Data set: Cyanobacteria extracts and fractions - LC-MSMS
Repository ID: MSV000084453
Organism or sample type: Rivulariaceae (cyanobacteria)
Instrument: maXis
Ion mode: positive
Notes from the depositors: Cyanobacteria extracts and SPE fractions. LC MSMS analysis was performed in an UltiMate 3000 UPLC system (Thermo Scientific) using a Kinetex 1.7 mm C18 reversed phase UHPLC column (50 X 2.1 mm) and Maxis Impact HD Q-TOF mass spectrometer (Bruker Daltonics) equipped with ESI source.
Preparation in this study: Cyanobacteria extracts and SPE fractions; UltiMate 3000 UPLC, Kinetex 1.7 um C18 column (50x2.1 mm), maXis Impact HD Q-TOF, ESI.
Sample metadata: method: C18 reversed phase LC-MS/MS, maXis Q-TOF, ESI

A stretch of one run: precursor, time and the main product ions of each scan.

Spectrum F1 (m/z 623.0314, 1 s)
289.929 (58) 290.915 (46) 331.943 (106) 333.938 (38) 351.951 (76) 353.946 (45) 393.962 (204) 395.959 (42) 413.970 (136) 415.967 (127) 455.983 (171) 457.980 (47) 475.989 (187) 477.986 (324) 540.004 (885) 541.005 (87) 558.014 (295) 623.032 (1000)

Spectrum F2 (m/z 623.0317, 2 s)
289.930 (48) 331.942 (86) 351.950 (68) 393.963 (179) 413.971 (104) 415.966 (107) 455.983 (166) 457.978 (51) 475.988 (171) 477.986 (327) 478.986 (39) 540.003 (804) 541.008 (90) 558.015 (271) 623.032 (1000)

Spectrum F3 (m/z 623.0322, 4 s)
269.924 (44) 289.930 (68) 290.914 (40) 331.943 (113) 333.940 (43) 351.950 (79) 353.948 (46) 393.964 (182) 413.971 (143) 415.965 (112) 455.982 (170) 457.980 (61) 475.990 (194) 477.986 (367) 540.004 (902) 541.006 (98) 558.016 (289) 623.032 (1000)

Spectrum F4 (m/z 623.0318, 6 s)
287.933 (37) 289.931 (42) 291.926 (36) 331.943 (97) 333.938 (42) 351.951 (76) 353.945 (44) 393.963 (202) 413.971 (121) 415.965 (111) 455.981 (150) 457.978 (55) 475.989 (175) 477.985 (285) 540.004 (856) 541.006 (103) 558.015 (276) 623.032 (1000)

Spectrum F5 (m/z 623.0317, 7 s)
289.932 (53) 291.925 (43) 331.943 (91) 333.939 (38) 351.950 (73) 353.947 (47) 393.962 (190) 413.969 (128) 415.966 (118) 455.981 (160) 457.978 (52) 475.990 (182) 477.985 (302) 540.004 (843) 541.006 (88) 558.015 (290) 559.018 (37) 623.031 (1000)

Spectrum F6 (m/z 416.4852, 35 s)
136.947 (41) 137.897 (42) 150.927 (50) 152.923 (189) 170.935 (111) 179.938 (71) 197.956 (93) 198.977 (48) 215.964 (59) 219.081 (1000) 220.084 (234) 223.075 (96) 237.095 (205) 245.052 (41) 263.067 (59) 275.980 (41) 318.034 (40) 339.184 (120)

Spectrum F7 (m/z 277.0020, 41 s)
118.895 (27) 181.054 (89) 195.072 (98) 196.078 (235) 197.082 (31) 228.072 (38) 259.979 (570) 260.983 (79) 261.977 (560) 262.980 (74) 275.003 (896) 277.001 (1000)

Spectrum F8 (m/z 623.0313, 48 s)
289.927 (53) 290.912 (45) 331.946 (83) 333.940 (45) 351.952 (68) 373.954 (44) 393.964 (224) 413.968 (126) 415.970 (113) 455.986 (139) 457.979 (46) 475.988 (205) 477.984 (265) 478.984 (42) 540.004 (832) 541.002 (113) 558.013 (275) 623.031 (1000)

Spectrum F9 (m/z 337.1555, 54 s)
101.919 (139) 134.929 (821) 152.941 (223) 154.941 (90) 168.939 (72) 178.924 (586) 179.943 (174) 180.924 (69) 196.937 (485) 197.953 (366) 215.966 (218) 264.097 (252) 265.101 (77) 291.110 (1000) 292.114 (226) 319.145 (646) 320.145 (136) 337.153 (187)

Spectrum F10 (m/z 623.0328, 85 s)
269.923 (45) 289.929 (71) 331.939 (114) 333.940 (53) 351.954 (79) 393.964 (235) 413.972 (138) 415.964 (108) 455.984 (189) 475.987 (193) 477.985 (344) 478.984 (49) 540.003 (953) 541.007 (78) 558.017 (248) 623.032 (1000)

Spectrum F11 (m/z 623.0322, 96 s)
274.923 (42) 289.931 (57) 291.925 (56) 331.944 (77) 333.939 (41) 351.950 (73) 353.947 (43) 393.963 (150) 413.967 (109) 415.966 (86) 455.979 (144) 457.979 (38) 475.989 (221) 477.986 (229) 540.003 (885) 541.007 (108) 558.014 (248) 623.033 (1000)

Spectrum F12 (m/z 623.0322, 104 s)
269.925 (41) 289.930 (57) 331.943 (102) 351.950 (71) 393.963 (145) 413.972 (127) 415.967 (93) 455.984 (138) 457.979 (59) 475.987 (148) 477.987 (299) 478.980 (42) 540.006 (761) 541.008 (104) 558.016 (212) 623.031 (1000)

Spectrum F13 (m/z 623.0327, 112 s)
291.930 (45) 329.947 (54) 331.940 (76) 333.938 (52) 351.949 (59) 353.946 (40) 373.959 (38) 393.962 (183) 413.971 (113) 415.968 (132) 455.981 (157) 475.989 (186) 477.986 (309) 540.003 (743) 541.008 (89) 558.015 (267) 623.032 (1000)

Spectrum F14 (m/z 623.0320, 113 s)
287.932 (64) 291.925 (40) 331.942 (62) 351.951 (61) 373.951 (40) 393.964 (141) 413.970 (98) 415.967 (124) 455.982 (102) 457.981 (57) 475.989 (172) 477.985 (280) 540.003 (831) 541.004 (99) 558.014 (288) 623.032 (1000)

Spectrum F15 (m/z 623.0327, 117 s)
289.928 (43) 331.944 (73) 351.950 (66) 353.947 (44) 393.963 (195) 413.971 (106) 415.967 (118) 455.983 (151) 475.988 (166) 477.986 (307) 478.991 (56) 540.004 (851) 541.003 (133) 558.014 (298) 623.032 (1000)

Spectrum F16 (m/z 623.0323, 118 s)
269.922 (40) 289.930 (60) 329.947 (41) 331.944 (105) 351.950 (78) 393.963 (157) 413.970 (93) 415.968 (134) 455.983 (179) 457.982 (45) 475.991 (196) 477.984 (270) 478.979 (39) 540.004 (881) 541.006 (80) 558.016 (230) 559.020 (42) 623.030 (1000)

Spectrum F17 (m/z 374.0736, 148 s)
144.055 (169) 152.963 (36) 232.933 (57) 250.952 (44) 253.048 (39) 294.939 (43) 298.006 (69) 315.031 (51) 329.050 (190) 330.051 (49) 331.051 (130) 356.062 (1000) 357.064 (141) 358.059 (597) 359.060 (77) 374.073 (200)

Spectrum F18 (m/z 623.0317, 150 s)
289.932 (50) 331.942 (74) 351.951 (77) 393.964 (128) 413.969 (86) 415.964 (98) 455.982 (158) 457.979 (52) 475.990 (176) 477.986 (278) 478.987 (36) 540.003 (784) 541.006 (101) 558.014 (250) 623.031 (1000)

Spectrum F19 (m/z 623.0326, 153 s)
289.931 (62) 331.943 (75) 351.955 (45) 393.963 (187) 413.973 (90) 415.968 (118) 455.982 (124) 457.975 (37) 475.989 (147) 477.983 (261) 478.983 (43) 540.004 (820) 541.007 (109) 558.014 (263) 623.031 (1000)

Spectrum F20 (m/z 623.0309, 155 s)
289.931 (44) 331.944 (90) 333.937 (37) 351.950 (81) 371.964 (38) 393.963 (144) 413.970 (95) 415.964 (119) 455.982 (143) 457.979 (68) 475.987 (155) 477.983 (280) 540.003 (816) 541.006 (77) 558.014 (205) 623.031 (1000)

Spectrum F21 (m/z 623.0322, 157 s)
289.930 (66) 331.943 (81) 351.952 (42) 352.937 (39) 393.963 (172) 413.969 (102) 415.965 (105) 455.982 (132) 457.978 (58) 475.990 (160) 477.987 (334) 478.982 (45) 540.003 (828) 541.006 (86) 558.015 (281) 623.032 (1000)

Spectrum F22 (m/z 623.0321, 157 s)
269.921 (58) 289.930 (78) 331.943 (115) 351.951 (77) 393.962 (183) 413.970 (110) 415.966 (121) 455.983 (160) 457.979 (62) 475.990 (199) 477.985 (346) 540.003 (884) 541.005 (95) 558.014 (272) 559.020 (43) 623.032 (1000)

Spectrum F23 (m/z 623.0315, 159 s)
125.964 (42) 289.930 (49) 331.944 (95) 333.940 (39) 351.950 (87) 353.946 (46) 393.963 (225) 413.970 (112) 415.966 (105) 455.982 (171) 457.976 (42) 475.988 (213) 477.985 (330) 478.981 (37) 540.004 (840) 541.005 (86) 558.014 (247) 623.032 (1000)

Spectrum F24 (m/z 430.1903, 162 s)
173.085 (48) 199.077 (72) 242.125 (41) 256.140 (46) 266.124 (156) 267.126 (39) 268.141 (1000) 269.145 (187) 315.130 (34) 335.137 (474) 336.143 (73) 369.192 (39) 370.169 (247) 371.174 (41) 390.175 (72) 430.190 (460)

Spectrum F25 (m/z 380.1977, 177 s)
204.132 (99) 205.139 (39) 218.147 (452) 219.151 (50) 266.076 (35) 296.130 (31) 311.136 (55) 315.131 (40) 320.177 (49) 335.138 (1000) 336.140 (168) 380.198 (692)

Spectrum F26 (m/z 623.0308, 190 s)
331.942 (84) 351.952 (64) 393.963 (175) 413.970 (114) 415.968 (97) 455.982 (134) 457.981 (44) 475.990 (143) 477.986 (255) 478.985 (43) 540.004 (811) 541.008 (96) 558.014 (256) 623.032 (1000)

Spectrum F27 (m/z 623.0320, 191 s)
289.930 (50) 331.943 (121) 351.951 (79) 393.961 (155) 413.970 (120) 415.967 (102) 455.981 (180) 457.979 (49) 475.989 (185) 477.984 (297) 478.981 (43) 540.004 (887) 541.008 (99) 558.015 (294) 623.033 (1000)

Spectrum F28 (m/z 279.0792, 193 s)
173.029 (81) 195.024 (92) 201.026 (1000) 202.030 (106) 204.030 (44) 219.038 (542) 220.041 (62) 279.079 (801)

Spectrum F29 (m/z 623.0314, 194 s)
289.930 (66) 331.943 (94) 351.950 (78) 393.963 (154) 413.969 (121) 415.964 (119) 455.984 (156) 457.978 (44) 475.991 (143) 477.985 (302) 478.988 (40) 540.004 (843) 541.006 (81) 558.014 (267) 623.032 (1000)

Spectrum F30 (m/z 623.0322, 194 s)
125.963 (37) 269.922 (41) 289.931 (57) 331.943 (121) 351.951 (75) 353.946 (47) 373.955 (39) 393.962 (186) 413.971 (128) 415.967 (117) 455.984 (159) 457.977 (55) 475.989 (185) 477.985 (320) 540.005 (780) 541.008 (89) 558.014 (266) 623.032 (1000)

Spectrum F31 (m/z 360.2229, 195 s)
159.056 (1000) 160.060 (110) 237.110 (355) 238.114 (69) 315.162 (325) 316.166 (62)

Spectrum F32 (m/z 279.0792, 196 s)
78.987 (89) 134.952 (79) 154.053 (81) 159.089 (103) 160.987 (74) 162.951 (119) 173.029 (59) 176.962 (87) 180.963 (148) 195.023 (90) 196.026 (62) 201.026 (1000) 202.028 (110) 218.951 (89) 219.038 (511) 220.040 (121) 236.969 (58) 279.078 (698)

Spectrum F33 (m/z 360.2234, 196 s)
159.056 (1000) 160.060 (101) 237.110 (335) 238.113 (47) 315.163 (292) 316.166 (49)

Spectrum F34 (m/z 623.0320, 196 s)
289.930 (55) 331.943 (64) 351.951 (89) 393.962 (161) 413.970 (118) 415.966 (91) 455.984 (137) 457.979 (45) 475.990 (141) 477.984 (269) 540.004 (807) 541.007 (107) 558.015 (262) 623.031 (1000)

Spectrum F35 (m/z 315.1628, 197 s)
84.925 (78) 91.021 (39) 116.033 (34) 154.918 (36) 159.056 (1000) 160.060 (84) 162.950 (190) 174.926 (32) 180.962 (163) 198.974 (38) 237.111 (74)

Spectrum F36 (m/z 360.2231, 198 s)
159.056 (1000) 160.060 (129) 237.110 (374) 238.113 (55) 315.163 (265) 316.165 (62)

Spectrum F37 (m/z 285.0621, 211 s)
133.038 (22) 152.993 (33) 242.041 (522) 243.045 (70) 270.038 (335) 271.041 (45) 285.062 (1000)

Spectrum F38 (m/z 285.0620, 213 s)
134.951 (13) 152.991 (36) 242.041 (422) 243.045 (61) 270.038 (274) 271.039 (31) 272.044 (13) 285.062 (1000)

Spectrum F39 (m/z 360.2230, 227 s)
105.039 (101) 159.056 (56) 167.062 (34) 181.078 (34) 194.088 (30) 209.113 (67) 237.110 (1000) 238.114 (163) 315.162 (299) 316.166 (60)

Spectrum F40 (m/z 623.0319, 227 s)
269.923 (39) 289.930 (37) 290.915 (46) 331.943 (84) 351.949 (52) 393.963 (155) 413.969 (98) 415.965 (108) 455.981 (154) 457.975 (37) 475.987 (165) 477.985 (312) 478.980 (41) 540.004 (797) 541.007 (101) 558.015 (246) 559.019 (45) 623.031 (1000)

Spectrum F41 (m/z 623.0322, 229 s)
269.921 (38) 289.931 (65) 291.925 (37) 331.942 (87) 351.951 (55) 353.944 (40) 393.963 (163) 413.970 (91) 415.967 (105) 455.982 (135) 457.979 (49) 475.990 (154) 477.984 (287) 478.989 (51) 540.004 (775) 541.007 (96) 558.014 (250) 623.032 (1000)

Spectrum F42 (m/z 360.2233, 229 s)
105.040 (92) 159.056 (52) 181.079 (45) 194.092 (30) 209.111 (49) 237.110 (1000) 238.113 (147) 315.163 (346) 316.168 (93)

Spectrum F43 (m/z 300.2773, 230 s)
93.037 (582) 95.052 (448) 97.070 (492) 107.056 (354) 111.087 (364) 121.072 (849) 135.090 (870) 139.086 (409) 142.965 (419) 149.108 (949) 160.979 (1000) 162.950 (586) 163.123 (473) 164.982 (337) 177.141 (400) 180.962 (357) 220.988 (923) 247.225 (558)

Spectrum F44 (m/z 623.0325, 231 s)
289.929 (39) 331.942 (64) 351.950 (64) 353.946 (42) 393.963 (178) 395.963 (40) 413.969 (94) 415.966 (106) 455.983 (147) 457.980 (39) 475.990 (171) 477.983 (307) 540.004 (831) 541.009 (102) 558.014 (294) 623.032 (1000)

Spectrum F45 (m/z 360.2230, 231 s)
105.039 (74) 152.963 (30) 159.057 (74) 167.061 (43) 169.078 (41) 181.084 (40) 194.087 (43) 209.111 (49) 237.110 (1000) 238.113 (174) 315.164 (326) 316.163 (49)

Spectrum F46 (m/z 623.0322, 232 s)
289.929 (52) 329.948 (42) 331.944 (83) 351.951 (44) 393.963 (157) 413.969 (102) 415.967 (98) 455.983 (143) 457.978 (44) 475.990 (147) 477.986 (282) 540.004 (836) 541.005 (76) 558.014 (235) 623.032 (1000)

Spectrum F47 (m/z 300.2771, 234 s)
84.926 (134) 95.053 (80) 121.071 (117) 142.966 (185) 146.976 (83) 152.966 (83) 158.984 (99) 160.979 (874) 162.950 (343) 162.975 (82) 164.984 (201) 180.962 (339) 205.963 (313) 219.954 (89) 220.988 (1000) 222.980 (82) 236.968 (177) 238.961 (90)

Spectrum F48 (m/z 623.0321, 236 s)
289.930 (47) 331.943 (80) 351.949 (57) 393.962 (178) 413.971 (95) 415.965 (106) 455.982 (145) 457.977 (42) 475.986 (175) 477.985 (277) 540.004 (821) 541.006 (88) 558.018 (242) 623.031 (1000)

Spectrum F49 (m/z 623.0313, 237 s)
289.931 (45) 331.944 (98) 351.950 (67) 353.945 (41) 391.971 (43) 393.962 (159) 413.970 (110) 415.968 (114) 455.981 (163) 457.978 (52) 475.990 (177) 477.985 (290) 478.974 (42) 540.003 (803) 541.005 (85) 558.014 (252) 623.030 (1000)

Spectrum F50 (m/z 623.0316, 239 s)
289.929 (50) 329.950 (46) 331.943 (85) 333.941 (41) 351.949 (66) 393.964 (161) 413.970 (134) 415.967 (100) 455.980 (151) 457.978 (60) 475.992 (169) 477.985 (302) 540.004 (863) 541.006 (87) 558.016 (307) 559.017 (52) 621.418 (50) 623.032 (1000)

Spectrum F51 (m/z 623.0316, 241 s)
269.923 (56) 289.929 (44) 331.942 (105) 351.950 (63) 353.944 (40) 393.963 (193) 413.972 (104) 415.965 (129) 455.983 (202) 457.977 (56) 475.988 (143) 477.986 (342) 540.003 (781) 541.007 (100) 558.015 (252) 621.418 (130) 623.031 (1000)

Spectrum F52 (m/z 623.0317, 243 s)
269.922 (50) 287.935 (41) 289.931 (40) 290.913 (40) 331.943 (62) 351.947 (66) 393.963 (132) 413.970 (98) 415.967 (80) 455.982 (163) 457.977 (43) 475.988 (163) 477.983 (324) 540.003 (858) 541.006 (89) 558.015 (260) 621.419 (45) 623.031 (1000)

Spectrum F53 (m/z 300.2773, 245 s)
83.051 (197) 84.924 (197) 93.038 (150) 107.055 (227) 109.070 (161) 121.072 (227) 125.068 (147) 135.089 (373) 142.966 (286) 149.108 (247) 160.978 (866) 162.950 (248) 163.125 (209) 164.984 (150) 180.962 (217) 205.174 (156) 205.963 (270) 220.987 (1000)

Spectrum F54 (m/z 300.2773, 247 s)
84.925 (247) 93.039 (82) 121.073 (114) 133.076 (95) 135.089 (87) 142.967 (220) 145.953 (83) 146.970 (90) 160.977 (790) 162.949 (238) 164.982 (193) 180.963 (354) 198.974 (122) 205.962 (198) 220.987 (1000) 236.967 (228) 237.966 (104) 238.959 (134)

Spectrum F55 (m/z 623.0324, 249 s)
248.966 (39) 269.922 (40) 289.929 (61) 331.942 (110) 351.948 (55) 353.947 (36) 393.964 (208) 413.970 (91) 415.964 (124) 455.980 (154) 457.979 (65) 475.989 (167) 477.984 (322) 478.988 (40) 540.003 (750) 541.005 (108) 558.014 (250) 623.032 (1000)

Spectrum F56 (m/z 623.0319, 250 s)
289.929 (54) 311.933 (41) 331.942 (93) 351.951 (57) 373.958 (37) 393.962 (148) 413.968 (116) 415.967 (125) 455.984 (160) 457.977 (52) 475.990 (224) 477.984 (287) 478.985 (42) 540.004 (864) 541.007 (107) 558.015 (253) 559.018 (44) 623.032 (1000)

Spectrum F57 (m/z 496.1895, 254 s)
332.128 (53) 334.142 (870) 335.140 (424) 336.143 (74) 410.102 (43) 436.168 (38) 456.175 (29) 496.189 (1000)

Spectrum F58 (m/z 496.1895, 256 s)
173.082 (31) 320.124 (34) 322.140 (33) 332.125 (43) 334.142 (1000) 335.141 (485) 336.138 (69) 409.150 (41) 410.102 (57) 436.166 (48) 451.144 (64) 456.178 (36) 496.189 (915)

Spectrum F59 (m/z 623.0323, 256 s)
269.923 (37) 289.930 (43) 331.944 (79) 351.949 (58) 353.945 (42) 393.962 (134) 413.969 (91) 415.966 (107) 455.982 (144) 475.991 (159) 477.986 (261) 540.003 (789) 541.006 (87) 558.015 (215) 623.031 (1000)

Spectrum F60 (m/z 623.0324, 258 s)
289.930 (59) 291.925 (39) 331.943 (76) 351.951 (72) 353.946 (43) 393.963 (191) 413.972 (90) 415.963 (102) 455.982 (135) 457.981 (54) 475.990 (139) 477.985 (304) 540.004 (782) 541.006 (92) 558.015 (280) 623.032 (1000)

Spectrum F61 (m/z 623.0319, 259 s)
289.930 (67) 290.913 (45) 291.927 (44) 331.944 (89) 351.951 (59) 353.948 (60) 393.963 (194) 413.969 (127) 415.966 (111) 455.982 (158) 457.979 (74) 475.990 (169) 477.984 (340) 540.004 (919) 541.007 (102) 558.015 (263) 559.021 (40) 623.032 (1000)

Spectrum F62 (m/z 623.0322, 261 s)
269.923 (40) 289.930 (64) 331.943 (93) 351.951 (65) 393.962 (180) 413.971 (113) 415.966 (90) 455.982 (157) 457.979 (60) 475.990 (194) 477.986 (292) 540.004 (833) 541.007 (90) 558.014 (255) 623.032 (1000)

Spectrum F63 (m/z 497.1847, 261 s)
266.074 (36) 333.122 (109) 335.137 (1000) 336.140 (205) 411.098 (33) 437.164 (214) 438.166 (62) 457.169 (46) 497.185 (563)

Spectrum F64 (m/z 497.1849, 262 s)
173.085 (32) 266.076 (54) 333.121 (90) 335.137 (1000) 336.140 (195) 437.163 (194) 438.168 (48) 457.172 (51) 497.184 (426)

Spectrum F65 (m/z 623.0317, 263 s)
289.931 (60) 331.943 (88) 351.951 (59) 353.946 (38) 373.953 (39) 393.963 (186) 413.969 (126) 415.965 (116) 455.983 (137) 457.978 (59) 475.990 (149) 477.985 (290) 540.003 (814) 541.005 (96) 558.015 (285) 559.018 (39) 623.032 (1000)

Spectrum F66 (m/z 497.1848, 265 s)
154.960 (42) 249.046 (35) 266.071 (65) 323.136 (39) 333.126 (46) 334.142 (34) 335.138 (1000) 336.140 (165) 437.161 (135) 438.169 (50) 457.174 (50) 477.169 (36) 497.185 (368)

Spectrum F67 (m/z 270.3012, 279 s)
102.097 (48) 134.951 (12) 152.921 (13) 170.929 (15) 184.184 (43) 186.200 (309) 187.204 (38) 270.301 (1000)

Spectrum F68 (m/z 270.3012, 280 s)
100.079 (9) 102.096 (27) 152.921 (39) 158.166 (15) 162.950 (9) 170.933 (19) 184.188 (19) 186.200 (303) 187.203 (35) 188.945 (14) 270.301 (1000)

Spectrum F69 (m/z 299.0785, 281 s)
78.986 (78) 84.925 (145) 93.037 (69) 160.977 (64) 162.949 (348) 180.962 (247) 218.956 (110) 220.987 (281) 236.968 (279) 252.252 (205) 256.056 (582) 257.057 (81) 264.253 (197) 282.265 (494) 283.272 (77) 284.055 (321) 285.057 (76) 299.079 (1000)

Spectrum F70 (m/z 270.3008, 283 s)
74.895 (43) 78.983 (16) 102.095 (18) 136.945 (21) 145.918 (15) 152.920 (125) 156.149 (21) 158.169 (33) 170.932 (61) 180.965 (16) 186.198 (253) 187.203 (46) 220.991 (28) 270.301 (1000)

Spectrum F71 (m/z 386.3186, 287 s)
93.037 (116) 95.053 (113) 121.073 (223) 135.090 (262) 136.948 (1000) 149.107 (156) 152.921 (177) 154.960 (789) 170.932 (411) 172.973 (291) 188.945 (311) 190.940 (120) 214.969 (250) 219.190 (187) 232.981 (143) 248.953 (251) 265.234 (187) 266.967 (311)

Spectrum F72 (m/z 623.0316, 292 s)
289.929 (45) 331.943 (103) 351.949 (67) 353.945 (38) 393.963 (172) 413.971 (121) 415.965 (118) 455.982 (144) 457.977 (44) 475.989 (146) 477.985 (330) 540.004 (831) 541.006 (106) 558.015 (215) 623.032 (1000)

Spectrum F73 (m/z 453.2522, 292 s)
168.077 (104) 297.129 (1000) 298.133 (144) 353.195 (48)

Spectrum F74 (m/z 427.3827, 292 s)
86.062 (172) 100.081 (47) 134.951 (54) 136.946 (38) 139.082 (38) 146.093 (392) 176.915 (38) 187.097 (43) 189.059 (37) 197.107 (1000) 206.908 (49) 225.106 (193) 257.135 (636) 275.144 (62) 300.277 (76) 343.171 (38) 351.188 (52) 427.385 (240)
